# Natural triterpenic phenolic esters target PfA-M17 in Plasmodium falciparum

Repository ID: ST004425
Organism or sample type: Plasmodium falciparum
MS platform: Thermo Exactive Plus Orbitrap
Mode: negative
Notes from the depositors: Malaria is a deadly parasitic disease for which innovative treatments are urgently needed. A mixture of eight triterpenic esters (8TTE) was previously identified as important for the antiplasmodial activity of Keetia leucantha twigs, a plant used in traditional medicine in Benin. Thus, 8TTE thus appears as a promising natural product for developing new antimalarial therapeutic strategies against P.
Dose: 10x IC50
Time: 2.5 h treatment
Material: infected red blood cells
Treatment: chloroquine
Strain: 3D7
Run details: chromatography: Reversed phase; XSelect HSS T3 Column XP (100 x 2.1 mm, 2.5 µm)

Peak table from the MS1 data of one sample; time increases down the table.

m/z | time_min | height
155.001 | 1.34 | 1.4e6
130.050 | 1.34 | 6.8e5
118.050 | 1.34 | 6.1e5
401.095 | 1.34 | 3.2e5
131.045 | 1.35 | 2.7e6
325.123 | 1.35 | 4.2e5
405.140 | 1.35 | 3.8e5
383.158 | 1.36 | 8.1e5
118.050 | 1.36 | 5.5e5
333.077 | 1.36 | 5.3e5
238.087 | 1.36 | 4.2e5
113.024 | 1.36 | 3.8e5
319.093 | 1.37 | 3.1e6
497.169 | 1.37 | 1.6e6
238.090 | 1.37 | 3.9e5
119.034 | 1.38 | 6.9e5
143.034 | 1.38 | 3.9e5
335.067 | 1.38 | 3.6e5
239.076 | 1.39 | 3.4e6
89.024 | 1.39 | 8.0e5
337.015 | 1.39 | 3.1e5
145.061 | 1.40 | 2.9e6
161.045 | 1.40 | 6.3e5
113.024 | 1.40 | 4.0e5
215.032 | 1.41 | 1.3e6
237.096 | 1.41 | 8.1e5
321.078 | 1.41 | 3.6e5
140.011 | 1.47 | 1.6e6
114.055 | 1.48 | 4.4e5
168.042 | 1.49 | 2.5e6
420.155 | 1.49 | 9.5e5
378.108 | 1.49 | 3.7e5
324.081 | 1.50 | 5.1e5
323.076 | 1.50 | 3.5e5
140.011 | 1.51 | 1.6e6
222.014 | 1.51 | 4.7e5
140.011 | 1.55 | 1.1e6
96.969 | 1.60 | 4.2e5
174.956 | 1.64 | 6.4e5
249.977 | 1.64 | 3.2e5
116.071 | 1.65 | 6.1e5
116.928 | 1.66 | 1.0e6
116.071 | 1.68 | 8.8e5
96.969 | 1.68 | 4.3e5
198.074 | 1.68 | 3.8e5
96.969 | 1.80 | 4.6e5
96.969 | 1.83 | 4.5e5
287.888 | 1.85 | 3.6e5
234.974 | 1.89 | 3.8e5
96.969 | 2.02 | 4.5e5
217.002 | 2.04 | 2.4e6
116.928 | 2.04 | 1.4e6
299.004 | 2.04 | 4.0e5
148.043 | 2.07 | 1.0e6
116.928 | 2.14 | 1.4e6
155.001 | 2.21 | 8.4e5
116.928 | 2.22 | 1.4e6
96.969 | 2.30 | 4.6e5
116.928 | 2.32 | 1.4e6
96.969 | 2.33 | 4.8e5
217.002 | 2.45 | 2.4e6
155.001 | 2.45 | 8.6e5
96.969 | 2.45 | 4.9e5
130.087 | 2.52 | 1.7e6
155.001 | 2.57 | 7.7e5
212.089 | 2.58 | 5.2e5
96.969 | 2.58 | 4.5e5
96.969 | 2.64 | 4.5e5
155.001 | 2.65 | 8.0e5
116.928 | 2.66 | 1.4e6
130.087 | 2.69 | 1.2e6
130.086 | 2.73 | 2.5e6
155.001 | 2.75 | 7.7e5
212.089 | 2.78 | 5.7e5
131.090 | 2.79 | 3.5e5
155.001 | 2.83 | 7.5e5
130.087 | 2.84 | 3.6e6
116.928 | 2.85 | 1.3e6
180.066 | 2.86 | 1.9e6
208.911 | 2.93 | 5.6e5
257.877 | 2.93 | 4.8e5
135.030 | 2.96 | 3.6e5
130.087 | 2.97 | 7.4e5
96.969 | 3.00 | 4.7e5
135.030 | 3.01 | 5.7e5
116.928 | 3.20 | 1.2e6
155.001 | 3.30 | 8.3e5
249.977 | 3.32 | 4.0e5
96.969 | 3.37 | 4.6e5
116.928 | 3.38 | 1.1e6
119.034 | 3.41 | 3.1e5
96.969 | 3.50 | 4.4e5
146.045 | 3.52 | 5.5e5
128.035 | 3.58 | 4.9e5
168.027 | 3.58 | 3.3e5
87.044 | 3.60 | 3.7e6
96.969 | 3.61 | 4.1e5
116.928 | 3.62 | 1.1e6
102.055 | 3.64 | 3.1e5
116.928 | 3.65 | 1.0e6
